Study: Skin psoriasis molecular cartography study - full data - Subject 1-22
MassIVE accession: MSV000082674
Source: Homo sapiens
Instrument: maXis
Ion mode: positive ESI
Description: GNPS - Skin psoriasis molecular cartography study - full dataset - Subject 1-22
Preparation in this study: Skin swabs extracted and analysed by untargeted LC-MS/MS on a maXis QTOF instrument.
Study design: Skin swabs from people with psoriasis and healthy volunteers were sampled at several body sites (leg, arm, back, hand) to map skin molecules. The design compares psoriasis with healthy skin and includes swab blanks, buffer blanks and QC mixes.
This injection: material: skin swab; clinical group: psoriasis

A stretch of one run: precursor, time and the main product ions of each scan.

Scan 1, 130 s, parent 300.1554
peakList:
  111.1140: 12
  184.0860: 16
  196.1763: 10
  199.0844: 10
  237.1613: 10
  239.0865: 15
  240.1326: 13
  243.1055: 11
  254.1732: 12
  257.2428: 14
  260.0284: 9
  275.2613: 7
  277.0294: 8
  282.2415: 12
  283.1771: 15
  291.1156: 3
  295.6743: 7
  300.1585: 100

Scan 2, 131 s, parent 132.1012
peakList:
  86.0956: 13
  132.1004: 100

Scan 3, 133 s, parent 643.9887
peakList:
  196.1470: 95
  286.9294: 58
  326.9286: 42
  351.0139: 69
  356.9353: 31
  363.8562: 66
  369.9232: 100
  404.0000: 50
  468.1661: 84
  504.9582: 38
  615.9467: 36

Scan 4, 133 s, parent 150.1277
peakList:
  96.5758: 5
  119.0826: 11
  150.1243: 100

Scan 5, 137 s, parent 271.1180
peakList:
  123.1195: 18
  145.0958: 19
  187.0501: 10
  209.0708: 22
  210.0960: 7
  211.0353: 11
  228.1205: 15
  230.1188: 16
  271.1176: 100

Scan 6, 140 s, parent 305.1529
peakList:
  107.0494: 10
  107.0670: 13
  110.0745: 14
  137.0286: 5
  137.0648: 10
  139.0385: 7
  157.0859: 5
  165.0155: 10
  179.0656: 8
  226.8673: 8
  234.0144: 9
  243.0095: 8
  245.9779: 9
  267.0495: 8
  279.0786: 10
  287.9669: 10
  305.1560: 100

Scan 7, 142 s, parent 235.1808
peakList:
  86.0971: 25
  101.0590: 12
  210.9432: 9
  235.1824: 100

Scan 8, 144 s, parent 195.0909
peakList:
  179.0681: 13
  195.0881: 100

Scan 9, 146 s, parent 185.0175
peakList:
  117.9818: 13
  125.0321: 10
  125.0610: 25
  126.0575: 22
  142.0584: 19
  160.9686: 24
  161.9710: 5
  163.1149: 100
  163.9406: 28
  167.0730: 23
  169.0878: 16

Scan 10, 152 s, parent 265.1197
peakList:
  177.0138: 23
  226.2105: 5
  247.0150: 17
  249.2238: 27
  265.1170: 100

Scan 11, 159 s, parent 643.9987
peakList:
  161.0867: 100
  209.0386: 51
  290.0596: 56
  346.7719: 45
  360.1620: 79
  420.0941: 27
  426.8127: 49
  462.7808: 63
  466.7217: 46
  544.1070: 52
  563.1078: 92
  626.9544: 54

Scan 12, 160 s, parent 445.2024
peakList:
  125.0312: 22
  241.1407: 20
  247.1318: 39
  252.9357: 27
  265.1401: 100
  266.1389: 24
  285.1212: 36
  292.1028: 20
  299.1825: 8
  301.1351: 14
  319.9874: 39
  330.0836: 14
  340.9546: 24
  341.2230: 18
  352.0826: 16
  380.9329: 30
  392.0510: 5
  398.8575: 17
  415.2654: 9
  443.0189: 23
  443.2262: 25

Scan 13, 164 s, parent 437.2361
peakList:
  120.0815: 9
  179.9304: 10
  194.0720: 10
  233.0809: 5
  287.0866: 7
  308.0225: 5
  315.0432: 4
  316.0232: 5
  353.2008: 10
  379.0388: 11
  393.2133: 2
  401.1877: 9
  434.8192: 8
  437.2356: 100

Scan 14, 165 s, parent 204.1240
peakList:
  132.1013: 17
  158.1205: 100
  158.8571: 3
  159.1047: 23
  185.1208: 13
  197.0474: 10
  204.1210: 50

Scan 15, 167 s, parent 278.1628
peakList:
  97.0644: 17
  120.0826: 18
  131.0507: 14
  178.0824: 13
  202.1125: 10
  205.0863: 14
  218.0522: 15
  223.0893: 13
  225.1441: 16
  231.1104: 9
  237.0468: 14
  253.0803: 11
  261.0317: 11
  278.1592: 100

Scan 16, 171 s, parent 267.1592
peakList:
  167.1091: 17
  175.0719: 9
  178.0669: 15
  189.1315: 13
  238.8593: 9
  249.1116: 46
  267.1564: 100

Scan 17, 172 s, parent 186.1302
peakList:
  84.9606: 25
  93.0338: 36
  100.0830: 29
  111.0766: 24
  121.0669: 22
  145.0975: 21
  163.1117: 67
  169.1235: 16
  181.0116: 31
  181.1356: 44
  181.9501: 27
  186.1271: 100

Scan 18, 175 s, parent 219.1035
peakList:
  174.0683: 29
  175.0788: 5
  187.0722: 18
  201.1119: 63
  219.1037: 100

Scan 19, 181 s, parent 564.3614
peakList:
  133.0863: 13
  167.0791: 10
  221.1431: 3
  225.0687: 5
  265.1441: 11
  267.1519: 8
  271.1756: 6
  299.1123: 8
  309.1981: 8
  323.1440: 11
  388.7749: 7
  397.2299: 5
  424.1146: 10
  491.1056: 11
  501.0724: 6
  503.3096: 8
  505.1396: 9
  505.1920: 8
  527.7462: 5
  547.3301: 92
  548.3391: 12
  548.3801: 11
  549.0353: 8
  550.3065: 9
  564.3649: 100

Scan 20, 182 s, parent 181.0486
peakList:
  153.0532: 4
  158.9100: 8
  159.9730: 6
  165.1142: 8
  177.0221: 12
  177.9835: 13
  181.0525: 100

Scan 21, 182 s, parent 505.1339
peakList:
  125.0339: 11
  147.0015: 7
  191.1375: 9
  209.1645: 8
  267.1168: 8
  267.1652: 15
  289.0590: 12
  323.0963: 4
  323.1078: 7
  345.1228: 7
  365.0813: 7
  372.1324: 5
  385.0751: 5
  388.2284: 7
  434.8305: 9
  488.1266: 6
  505.1360: 100

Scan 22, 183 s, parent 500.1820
peakList:
  181.0133: 6
  181.0498: 100
  182.0553: 9
  186.0161: 5
  199.0549: 7
  219.0828: 5
  259.0588: 5
  270.1394: 4
  280.0806: 7
  283.0845: 6
  297.0871: 6
  325.0958: 14
  333.0604: 7
  343.1027: 14
  344.1173: 3
  367.8989: 3
  405.9576: 4
  411.2453: 6
  434.9848: 6
  498.2488: 8

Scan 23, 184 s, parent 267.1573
peakList:
  161.0977: 4
  163.1147: 2
  173.0597: 4
  178.0898: 4
  179.1065: 2
  185.1567: 4
  187.0665: 3
  189.0864: 2
  195.0966: 4
  204.0834: 3
  207.0821: 3
  211.0688: 2
  248.0993: 1
  249.1155: 34
  250.1089: 4
  250.1719: 1
  250.2304: 3
  251.1187: 3
  267.1557: 100

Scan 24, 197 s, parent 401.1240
peakList:
  133.0840: 91
  213.1103: 99
  220.0594: 63
  222.0651: 53
  226.1040: 53
  274.0977: 45
  283.8697: 62
  296.9334: 14
  359.0133: 63
  364.1920: 92
  373.2363: 53
  381.2006: 43
  382.0233: 100

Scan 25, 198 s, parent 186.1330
peakList:
  114.9747: 32
  127.0936: 46
  163.1107: 100
  164.1164: 19
  181.1232: 28
  186.1302: 93

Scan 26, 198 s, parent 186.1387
peakList:
  79.0183: 11
  145.1057: 12
  163.0525: 14
  163.1131: 93
  164.1149: 11
  181.1239: 100
  181.9436: 7

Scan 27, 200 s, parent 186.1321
peakList:
  99.0631: 2
  117.0751: 12
  145.1010: 9
  162.0106: 11
  163.1146: 36
  164.1143: 8
  181.1245: 39
  181.1718: 11
  186.1316: 100

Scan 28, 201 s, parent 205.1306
peakList:
  147.0530: 11
  169.0795: 10
  178.1233: 17
  187.0303: 10
  205.1285: 100

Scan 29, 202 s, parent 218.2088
peakList:
  102.0919: 11
  137.1006: 8
  174.1801: 8
  176.9723: 7
  177.0132: 15
  184.1335: 10
  201.1492: 12
  202.9637: 6
  218.2111: 100

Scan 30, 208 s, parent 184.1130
peakList:
  81.9995: 8
  113.9620: 4
  131.9712: 11
  141.1038: 5
  143.0943: 6
  156.1349: 5
  157.1405: 5
  159.9650: 6
  161.0976: 59
  163.1122: 10
  167.0665: 7
  179.1149: 10
  179.8218: 3
  180.1120: 9
  180.1669: 3
  181.1240: 7
  182.0748: 5
  184.1152: 100

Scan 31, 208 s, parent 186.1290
peakList:
  84.9612: 4
  99.0636: 11
  107.0557: 7
  127.0962: 6
  145.0983: 15
  161.0981: 11
  163.1165: 100
  164.1165: 18
  170.0867: 7
  179.9841: 4
  180.1142: 8
  181.1261: 69
  182.1284: 7
  186.1287: 94

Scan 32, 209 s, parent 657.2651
peakList:
  181.0476: 100
  182.0485: 9
  197.0472: 11
  249.0922: 11
  262.1666: 6
  274.1197: 12
  279.1420: 11
  284.1552: 12
  297.1141: 6
  308.0824: 9
  315.1527: 13
  325.0766: 14
  340.9779: 10
  342.2131: 9
  342.8808: 6
  343.1049: 25
  359.1422: 8
  391.0643: 10
  408.2221: 6
  444.0404: 6
  448.8761: 8
  475.9807: 11
  498.0005: 16
  544.1506: 5
  618.2214: 10
  652.2257: 10

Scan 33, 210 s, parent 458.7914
peakList:
  89.0600: 29
  96.8915: 4
  121.0641: 23
  131.0693: 48
  133.0869: 100
  134.0949: 34
  177.1144: 60
  188.0989: 25
  197.0904: 14
  199.2199: 7
  215.0782: 33
  247.0663: 13
  265.1395: 24
  266.1703: 16
  279.1143: 11
  283.1674: 11
  296.1331: 11
  309.1927: 20
  353.0763: 11
  353.2127: 13
  383.8629: 17
  387.0889: 14
  398.2347: 17
  406.0129: 13
  415.2506: 15
  417.1108: 14
  424.2352: 16
  439.1419: 11
  441.2903: 14
  450.2837: 24

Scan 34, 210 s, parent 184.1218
peakList:
  97.9658: 15
  120.0455: 11
  123.0410: 15
  123.1184: 16
  145.1062: 16
  159.9727: 10
  161.1004: 100
  162.1015: 11
  163.1128: 23
  180.1123: 10
  181.1283: 19

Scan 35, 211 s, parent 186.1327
peakList:
  97.9892: 13
  123.1145: 10
  127.0899: 3
  145.1043: 11
  146.1150: 10
  163.1162: 69
  163.9397: 12
  164.1172: 44
  165.1128: 10
  167.1423: 10
  169.1185: 8
  181.0124: 6
  181.1259: 20
  182.1244: 14
  186.1309: 100

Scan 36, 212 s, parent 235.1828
peakList:
  85.0643: 21
  198.9833: 5
  212.9526: 12
  217.1000: 11
  229.9937: 8
  235.1789: 100

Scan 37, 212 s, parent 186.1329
peakList:
  127.0906: 16
  141.0844: 8
  163.1143: 100
  164.1177: 13
  169.0845: 8
  181.1230: 35
  186.1310: 34

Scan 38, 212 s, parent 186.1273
peakList:
  99.0635: 6
  117.0755: 7
  120.0458: 8
  127.0936: 5
  141.0911: 4
  144.0033: 4
  145.1027: 11
  146.0991: 5
  162.0968: 5
  163.1143: 100
  163.9433: 6
  164.1124: 8
  165.1196: 9
  167.1067: 5
  168.1371: 5
  177.0117: 5
  181.1271: 50
  181.9514: 6
  182.1295: 10
  186.1313: 73

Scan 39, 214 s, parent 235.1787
peakList:
  87.0958: 86
  211.0265: 76
  217.1004: 100

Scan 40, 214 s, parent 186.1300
peakList:
  77.0035: 10
  96.9964: 17
  97.0439: 4
  121.0664: 6
  125.0319: 11
  127.0928: 33
  145.0998: 26
  161.0944: 7
  163.1144: 98
  164.1044: 13
  167.1026: 4
  177.0119: 12
  181.1249: 58
  181.9488: 12
  186.1281: 100
